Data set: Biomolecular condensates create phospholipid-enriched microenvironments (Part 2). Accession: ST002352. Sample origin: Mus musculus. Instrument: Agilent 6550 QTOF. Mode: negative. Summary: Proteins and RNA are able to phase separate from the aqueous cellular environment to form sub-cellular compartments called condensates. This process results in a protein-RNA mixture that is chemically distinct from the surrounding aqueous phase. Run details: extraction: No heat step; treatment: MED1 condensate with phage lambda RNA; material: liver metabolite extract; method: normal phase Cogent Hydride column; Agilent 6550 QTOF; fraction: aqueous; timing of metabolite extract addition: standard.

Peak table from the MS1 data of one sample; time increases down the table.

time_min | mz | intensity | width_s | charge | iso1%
9.30 | 185.057 | 1.3e4 | 22 | - | -
9.30 | 348.904 | 1.3e4 | 7 | - | -
9.30 | 369.008 | 1.2e4 | 10 | - | -
9.30 | 267.009 | 1.0e4 | 13 | - | -
9.30 | 337.050 | 9.1e3 | 8 | - | -
9.30 | 157.124 | 8.9e3 | 14 | - | -
9.32 | 276.995 | 1.7e4 | 41 | - | -
9.32 | 131.945 | 1.3e4 | 31 | - | -
9.32 | 431.010 | 1.3e4 | 26 | - | -
9.32 | 430.835 | 8.9e3 | 9 | - | -
9.32 | 307.002 | 8.2e3 | 11 | - | -
9.32 | 325.184 | 7.8e3 | 5 | - | -
9.33 | 168.991 | 2.6e4 | 90 | - | -
9.33 | 202.998 | 1.3e4 | 30 | - | -
9.33 | 210.006 | 1.1e4 | 11 | - | -
9.33 | 566.916 | 1.0e4 | 4 | - | -
9.33 | 707.010 | 9.4e3 | 10 | - | -
9.33 | 711.009 | 9.1e3 | 4 | - | -
9.35 | 175.995 | 1.7e4 | 14 | - | -
9.35 | 564.918 | 1.4e4 | 5 | - | -
9.35 | 136.992 | 1.1e4 | 31 | - | -
9.35 | 371.869 | 9.6e3 | 13 | - | -
9.37 | 351.104 | 2.5e4 | 10 | - | -
9.37 | 226.997 | 1.7e4 | 41 | - | -
9.37 | 176.998 | 1.7e4 | 30 | - | -
9.37 | 822.132 | 1.4e4 | 6 | - | -
9.37 | 647.082 | 1.4e4 | 7 | - | -
9.37 | 272.925 | 1.2e4 | 18 | - | -
9.37 | 61.018 | 1.1e4 | 17 | - | -
9.38 | 194.990 | 2.3e4 | 68 | - | -
9.38 | 645.084 | 2.2e4 | 13 | - | -
9.38 | 469.019 | 1.4e4 | 7 | - | -
9.38 | 649.069 | 1.2e4 | 5 | - | -
9.38 | 289.273 | 1.0e4 | 9 | - | -
9.38 | 417.006 | 9.8e3 | 17 | - | -
9.40 | 156.928 | 2.3e4 | 37 | - | -
9.40 | 703.008 | 1.7e4 | 10 | - | -
9.40 | 266.931 | 1.5e4 | 29 | - | -
9.40 | 705.008 | 1.3e4 | 8 | - | -
9.41 | 467.027 | 4.1e4 | 35 | - | -
9.41 | 308.099 | 3.8e4 | 15 | - | -
9.41 | 449.017 | 3.1e4 | 38 | 1 | 31
9.41 | 253.915 | 2.8e4 | 31 | - | -
9.41 | 566.094 | 2.6e4 | 10 | - | -
9.41 | 97.960 | 2.5e4 | 36 | - | -
9.41 | 156.003 | 2.0e4 | 44 | - | -
9.41 | 192.912 | 9.8e3 | 25 | - | -
9.41 | 318.006 | 8.4e3 | 9 | - | -
9.41 | 268.996 | 8.3e3 | 5 | - | -
9.43 | 330.894 | 1.9e4 | 29 | - | -
9.45 | 699.010 | 2.8e4 | 13 | 1 | 40
9.45 | 196.904 | 1.5e4 | 30 | - | -
9.45 | 1043.025 | 1.1e4 | 6 | - | -
9.45 | 1047.020 | 1.0e4 | 5 | - | -
9.46 | 244.988 | 2.3e4 | 43 | - | -
9.46 | 610.075 | 2.0e4 | 12 | - | -
9.46 | 1045.021 | 1.7e4 | 7 | - | -
9.46 | 202.946 | 1.7e4 | 31 | - | -
9.46 | 424.988 | 1.3e4 | 8 | - | -
9.46 | 272.055 | 1.3e4 | 5 | - | -
9.46 | 267.011 | 1.1e4 | 20 | - | -
9.46 | 987.098 | 9.7e3 | 6 | - | -
9.46 | 989.093 | 8.1e3 | 4 | - | -
9.48 | 259.130 | 1.3e4 | 5 | - | -
9.48 | 227.041 | 1.2e4 | 30 | - | -
9.48 | 734.970 | 1.1e4 | 9 | - | -
9.48 | 374.899 | 8.9e3 | 17 | - | -
9.48 | 612.066 | 8.3e3 | 6 | - | -
9.50 | 60.017 | 4.4e4 | 140 | - | -
9.50 | 173.958 | 3.2e4 | 35 | - | -
9.50 | 368.992 | 3.2e4 | 15 | - | -
9.50 | 604.066 | 1.6e4 | 30 | - | -
9.50 | 385.963 | 8.9e3 | 8 | - | -
9.51 | 607.133 | 1.7e4 | 30 | - | -
9.51 | 370.986 | 1.7e4 | 18 | - | -
9.51 | 190.998 | 1.1e4 | 22 | - | -
9.51 | 302.009 | 1.0e4 | 15 | - | -
9.53 | 386.957 | 2.6e4 | 18 | - | -
9.53 | 156.999 | 1.9e4 | 34 | - | -
9.53 | 337.043 | 1.5e4 | 14 | - | -
9.53 | 275.052 | 1.4e4 | 13 | - | -
9.53 | 447.031 | 1.3e4 | 11 | - | -
9.53 | 732.975 | 1.2e4 | 9 | - | -
9.53 | 661.064 | 1.2e4 | 14 | - | -
9.53 | 195.051 | 1.1e4 | 22 | - | -
9.53 | 290.006 | 1.1e4 | 12 | - | -
9.53 | 260.089 | 1.0e4 | 7 | - | -
9.55 | 426.990 | 1.0e4 | 13 | - | -
9.55 | 113.926 | 9.8e3 | 23 | - | -
9.56 | 154.949 | 4.2e4 | 68 | - | -
9.56 | 542.951 | 3.3e4 | 13 | - | -
9.56 | 283.264 | 3.0e4 | 88 | - | -
9.56 | 235.046 | 3.0e4 | 9 | - | -
9.56 | 306.962 | 2.5e4 | 40 | - | -
9.56 | 632.086 | 1.9e4 | 21 | - | -
9.56 | 330.094 | 1.8e4 | 7 | - | -
9.56 | 306.908 | 1.7e4 | 15 | - | -
9.56 | 324.918 | 1.3e4 | 29 | - | -
9.56 | 717.000 | 1.2e4 | 11 | - | -
9.56 | 285.003 | 1.1e4 | 29 | - | -
